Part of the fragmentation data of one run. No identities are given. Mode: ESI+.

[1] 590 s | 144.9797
121.9287 3.8
121.9646 100.0
122.9650 3.4
131.9610 15.3
144.9784 45.9

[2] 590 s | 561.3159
90.9732 8.1
124.0824 6.0
176.1382 5.4
219.1529 7.3
225.9486 7.6
259.2420 6.2
277.1756 7.3
282.2745 9.5
283.2611 8.1
327.2676 5.4
327.3435 7.6
334.9804 4.6
390.9670 5.1
457.2760 11.9
515.3192 6.8
516.3203 13.3
554.0524 5.4
559.1106 4.3
559.3823 100.0
559.4641 7.9
559.5162 28.7

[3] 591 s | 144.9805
121.9643 100.0
123.9601 4.0
131.9594 21.7
144.9812 28.5

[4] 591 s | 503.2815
141.0220 4.6
147.1156 4.1
179.1772 5.9
190.0676 3.9
299.1535 3.2
311.2836 4.3
336.2188 5.8
347.3298 5.6
418.9679 3.0
457.2668 6.5
458.2880 4.1
480.8529 9.5
484.0685 3.3
498.2503 3.0
501.2985 8.4
501.3457 16.4
503.2820 100.0

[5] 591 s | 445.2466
176.0674 5.8
220.1401 3.5
260.9720 4.9
377.1729 5.1
387.2097 8.0
394.8924 4.0
399.2346 14.6
400.2332 6.0
429.0724 3.5
443.2597 3.8
443.3025 27.0
445.2425 100.0

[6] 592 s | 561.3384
80.9452 9.5
83.0836 8.6
87.0424 6.5
124.0845 8.3
155.0610 8.9
158.9644 6.5
199.0904 6.8
226.1185 5.3
264.2768 8.6
282.2805 10.7
307.2519 5.6
309.3097 6.2
310.3056 16.6
357.2030 9.2
369.2557 7.1
399.2192 7.4
401.2105 8.3
411.2657 6.2
420.9601 9.2
457.2626 11.3
458.2712 8.0
492.9885 5.3
505.3309 8.3
515.3054 6.5
517.3439 7.4
520.9916 9.5
531.3576 5.0
542.8987 5.3
552.9570 12.1
554.5138 6.2
558.3785 7.7
559.2776 6.5
559.3806 100.0
559.5198 29.9
559.6821 4.7

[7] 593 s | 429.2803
82.9459 9.8
90.9766 23.1
93.0305 9.5
105.0155 10.7
149.1289 6.9
162.1217 4.6
172.1227 5.5
258.8287 6.9
261.0635 4.6
322.9683 9.8
337.3265 7.2
410.9687 7.2
427.1668 5.5
427.3035 100.0

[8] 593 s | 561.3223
147.0423 4.2
184.8826 2.9
226.9465 3.6
227.1956 3.3
254.9743 3.2
264.2663 2.8
282.2731 3.5
282.2972 3.6
284.2680 3.6
301.2543 2.4
310.3166 3.6
324.1301 4.9
337.2023 2.4
359.2125 5.5
415.2037 2.2
433.2132 3.2
492.3017 2.6
500.9810 3.3
515.2672 3.9
515.3173 6.0
516.3243 2.6
526.4697 3.3
558.4122 2.9
559.3287 4.0
559.3824 100.0
559.5184 23.3
561.3243 74.9

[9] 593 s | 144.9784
121.9644 100.0
123.9607 3.2
124.9665 4.5
131.9603 32.5
144.9791 17.9

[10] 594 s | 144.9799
103.9535 2.8
121.9633 100.0
131.9580 16.9
144.9797 38.4

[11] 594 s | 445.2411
80.9442 3.7
147.1145 4.9
190.8958 4.0
216.8980 5.9
227.1333 5.1
243.9355 4.2
311.1797 4.4
317.0835 4.9
342.1968 9.3
399.2361 3.3
400.2351 7.9
442.3572 3.1
443.3145 17.8
445.2354 100.0

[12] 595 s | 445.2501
82.9435 25.0
107.9632 30.0
171.0993 20.0
223.2163 40.0
274.8625 19.0
277.0185 34.0
279.1572 18.0
281.0070 41.0
295.1752 18.0
341.1946 36.0
356.3614 42.0
360.0245 23.0
385.2032 33.0
399.2413 100.0
400.2336 22.0
400.2605 21.0
443.2512 24.0
443.3031 64.0
443.3260 82.0

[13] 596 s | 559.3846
87.0414 13.7
88.0492 8.7
137.0079 6.6
169.0823 6.3
229.1419 9.5
259.1040 6.1
262.1959 6.6
310.1998 8.4
331.1654 6.6
334.0816 6.8
344.3285 7.9
393.1930 5.8
393.7912 6.6
409.7791 8.4
457.2717 13.2
511.3406 6.3
515.0032 4.7
515.3256 20.8
516.3389 8.4
538.7540 6.3
556.2464 7.4
556.3647 13.7
556.5167 8.7
557.5025 5.0
559.3787 100.0

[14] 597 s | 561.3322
87.0398 4.0
204.1455 5.1
254.9768 2.7
281.2928 10.3
282.2777 6.1
310.3148 3.6
324.8177 4.8
337.2330 4.2
343.1874 3.7
366.9630 3.9
383.1376 2.7
393.2202 3.0
394.9746 5.1
397.2311 4.6
399.2239 2.7
458.8798 3.0
469.3222 4.8
496.9824 3.0
505.0293 5.1
515.2302 2.7
515.3154 14.5
515.3560 3.7
516.3384 7.5
517.3245 2.4
517.9678 3.6
518.9933 4.2
519.1073 4.0
526.8794 5.1
549.1407 2.5
556.9033 2.4
558.5353 2.5
559.3816 61.8
559.4394 4.2
559.5162 26.4
561.3247 100.0

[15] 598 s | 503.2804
81.0678 3.2
169.0037 4.8
216.9694 3.2
241.1111 5.7
253.0389 4.0
309.1900 3.0
323.1591 3.8
334.8977 3.0
336.9761 4.0
353.2319 5.3
355.2725 3.8
381.2932 2.8
402.2503 3.5
411.1314 2.8
437.1907 3.2
442.9865 2.8
457.2726 11.5
459.0002 3.7
500.4343 4.2
500.9890 5.2
501.0283 3.7
501.2787 3.2
501.3495 7.3
503.2809 100.0

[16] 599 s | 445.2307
123.1185 68.5
216.9806 53.7
218.9086 29.6
254.8873 44.4
283.1547 44.4
324.9608 59.2
341.1948 50.0
370.2269 35.2
399.2372 50.0
400.2259 42.6
403.1140 33.3
408.9947 46.3
429.0697 33.3
443.3313 100.0

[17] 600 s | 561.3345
88.0470 3.7
90.9720 10.6
119.0820 3.5
133.0954 4.8
141.0964 8.2
162.9025 4.4
196.0873 5.1
268.2317 4.4
282.2702 11.9
310.3017 7.0
329.1665 3.7
377.1955 5.7
390.9467 5.3
427.2567 4.8
429.0065 4.8
446.9706 4.6
457.2798 4.8
458.2766 6.2
459.2858 7.7
515.3176 21.2
517.0022 7.5
558.9739 5.7
559.3817 100.0
559.4534 5.1
559.5160 37.9

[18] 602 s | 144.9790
90.9322 3.8
103.9521 3.0
121.9637 100.0
131.9599 24.8
144.9790 24.3

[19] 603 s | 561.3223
118.9677 3.9
158.9680 4.6
163.1455 4.1
172.1391 3.6
216.9234 3.3
226.9431 6.2
227.9561 5.6
263.1247 3.4
282.2708 10.8
283.2784 3.0
341.1883 3.1
397.1899 2.7
422.8961 5.3
458.2661 3.0
469.3039 4.1
473.8315 4.7
486.2563 2.5
495.0893 3.3
514.3602 2.4
515.3071 9.8
516.3212 5.6
517.3296 3.3
524.0320 2.4
526.9008 2.7
557.9260 3.4
559.0097 4.4
559.0317 5.0
559.3011 4.1
559.3777 66.8
559.5164 18.4
561.3232 100.0

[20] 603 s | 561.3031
99.0685 6.2
158.9632 9.9
191.0299 4.6
282.2793 6.4
309.3268 3.2
310.3164 4.4
313.1874 4.8
327.3408 5.6
434.9970 3.6
457.2879 7.4
458.2734 3.8
477.0135 3.8
493.0223 4.0
515.3240 19.7
516.3476 4.8
517.0378 3.2
517.3189 4.0
520.4786 3.4
521.1782 5.0
558.9382 5.4
559.1544 5.0
559.1939 5.8
559.3779 100.0
559.5239 45.7

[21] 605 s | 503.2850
147.0716 4.2
278.8811 6.6
431.0635 5.5
437.1877 3.5
457.2672 9.1
458.2413 3.1
458.2832 4.0
500.3476 3.6
501.2643 5.5
501.3307 10.0
503.2794 100.0

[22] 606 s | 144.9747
121.9632 100.0
122.1129 2.2
124.0738 2.3
131.9586 21.7

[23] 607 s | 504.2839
109.1002 36.7
123.1149 21.1
190.9266 16.5
313.1292 31.2
341.2012 26.6
373.1850 35.8
377.2912 30.3
390.1681 21.1
433.2293 27.5
439.2089 17.4
447.2770 15.6
457.2758 60.6
458.2786 15.6
459.2813 24.8
501.3324 39.4
502.3659 34.9
502.4944 20.2
504.2845 100.0

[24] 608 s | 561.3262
88.0474 6.4
146.0858 4.6
198.0845 7.0
198.1774 3.7
205.0059 5.9
226.1217 6.4
226.9508 4.0
266.1778 11.9
282.2760 4.2
304.8991 7.7
306.8413 4.0
330.8416 4.8
381.2433 3.7
429.2175 5.3
457.2666 5.9
514.3378 3.7
515.2667 4.2
515.3249 10.8
516.3375 5.5
517.3405 7.0
518.9337 4.4
521.0094 4.0
543.5395 3.7
554.1951 7.5
559.3066 7.7
559.3812 100.0
559.5256 30.8
561.3234 88.8

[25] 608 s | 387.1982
133.0899 11.9
184.0656 5.4
227.0890 8.0
320.9466 5.8
321.1516 7.7
339.3442 7.7
341.1980 14.7
371.1345 9.9
371.2311 9.3
385.0085 9.0
385.2505 25.0
385.2949 15.1
387.2015 100.0

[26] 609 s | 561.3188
165.0959 3.0
175.1201 5.0
226.9489 3.8
245.2266 3.6
282.2857 5.4
303.1211 3.0
415.0154 2.7
457.2928 3.8
469.3016 3.6
487.3072 2.7
502.2914 3.3
515.3360 9.1
516.2785 2.7
542.5046 4.1
558.5348 3.2
558.9560 2.6
559.3795 95.3
559.5156 29.5
561.3242 100.0

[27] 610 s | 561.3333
158.9645 5.8
161.0920 4.2
180.1118 5.1
264.2750 4.6
283.2776 4.8
284.2960 6.7
286.1350 5.6
310.3089 3.0
332.9832 4.6
346.9744 3.9
387.9927 3.0
395.2343 4.4
411.2762 3.5
413.2831 2.8
415.1612 3.2
457.2746 5.6
513.3665 4.0
515.3203 12.9
516.3094 3.9
517.3030 3.7
519.2614 4.4
521.0010 4.2
522.5743 2.8
558.5498 4.4
559.3829 100.0
559.4714 5.8
559.5190 28.0
561.3260 68.3

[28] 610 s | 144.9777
121.9642 100.0
122.9640 4.6
123.9641 2.9
131.9592 16.6
144.9783 30.5

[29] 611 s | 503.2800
80.9480 5.8
118.1391 6.0
168.0791 4.4
348.0526 3.9
376.9937 4.8
399.2404 4.1
419.9978 4.2
438.2425 3.7
456.8983 4.2
457.2186 3.3
457.2775 10.4
458.2773 3.7
501.3260 7.1
501.3716 5.4
503.2833 100.0

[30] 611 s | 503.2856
82.9555 5.7
164.9922 4.1
233.1229 3.7
241.0896 6.2
278.2853 5.3
295.0650 5.7
309.1672 4.7
323.1089 8.2
341.1902 3.5
395.0083 7.8
399.0330 4.9
399.2364 7.0
400.2307 3.7
437.1966 8.0
438.2071 6.2
457.2854 15.4
458.2846 14.8
500.5234 4.1
501.2346 3.3
501.3246 16.4
503.2813 100.0

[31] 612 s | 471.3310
140.9039 5.0
160.9999 7.4
307.1056 4.7
321.8838 9.9
430.1247 4.0
436.9485 5.0
471.3335 100.0

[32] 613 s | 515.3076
139.0695 100.0
342.7639 53.7
430.9977 43.9
469.3185 87.8
487.3224 53.7
496.9784 39.0
504.8617 75.6
513.3445 46.3
513.4230 51.2

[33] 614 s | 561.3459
80.9471 8.1
99.1157 5.3
110.1154 5.1
226.9595 3.0
282.2796 4.3
299.2902 4.1
305.2895 4.4
305.7497 5.4
310.3062 6.1
327.3376 2.7
327.8607 3.4
334.9885 3.6
376.9396 4.0
384.2178 3.7
392.9530 4.3
400.2460 5.3
404.2351 3.1
411.2625 4.1
431.9752 3.7
436.9344 3.7
450.4173 2.8
457.2632 3.4
473.2242 2.7
493.2298 3.1
504.3028 2.7
504.9996 4.7
514.1457 5.8
515.3204 9.8
519.9328 3.4
524.9833 3.1
539.7491 5.1
555.2347 4.6
558.4022 3.0
558.4767 3.7
559.3792 100.0
559.5185 23.0

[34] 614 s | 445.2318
140.0639 21.2
229.0198 18.2
321.1513 19.2
387.1181 30.3
387.1993 34.3
399.2240 40.4
442.3033 19.2
443.0835 34.3
443.1082 35.3
443.2948 100.0
443.3343 74.7

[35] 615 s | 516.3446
125.0165 62.5
203.0162 42.5
301.2867 82.4
369.2277 55.0
385.2151 42.5
469.2916 70.0
469.3203 100.0
470.3054 50.0
513.4551 72.5
513.4954 57.5
514.5363 55.0

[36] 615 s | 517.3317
90.9749 5.3
198.0060 2.8
382.9856 5.3
401.0548 3.5
427.2672 5.9
507.2508 3.1
514.5588 3.0
515.3561 100.0
517.3302 15.3

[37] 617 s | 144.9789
121.9640 100.0
131.9583 16.0
132.9616 2.6
144.9786 46.9

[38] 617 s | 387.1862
199.2017 22.6
218.9079 19.0
257.0730 29.8
316.9988 23.8
321.1372 34.5
341.1983 72.6
345.0122 27.4
385.1732 28.6
385.2447 100.0
385.2963 78.5

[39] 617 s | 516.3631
206.1291 97.1
233.0753 70.6
270.3040 50.0
303.1377 67.7
378.9899 53.0
439.3577 85.4
454.9410 47.1
469.3151 50.0
470.3182 53.0
473.3031 100.0
510.1689 70.6
513.2776 55.9
513.3546 58.8
514.4286 53.0
514.5206 61.8

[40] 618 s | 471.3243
131.0298 8.2
187.0349 8.2
200.9481 8.8
203.0280 6.1
352.8479 4.8
468.5499 15.8
469.0140 7.3
471.3299 100.0

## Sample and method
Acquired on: maXis
Study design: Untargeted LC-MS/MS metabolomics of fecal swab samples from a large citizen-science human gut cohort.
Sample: run type: blank
Dataset: AmericanGut3K dataset
Accession: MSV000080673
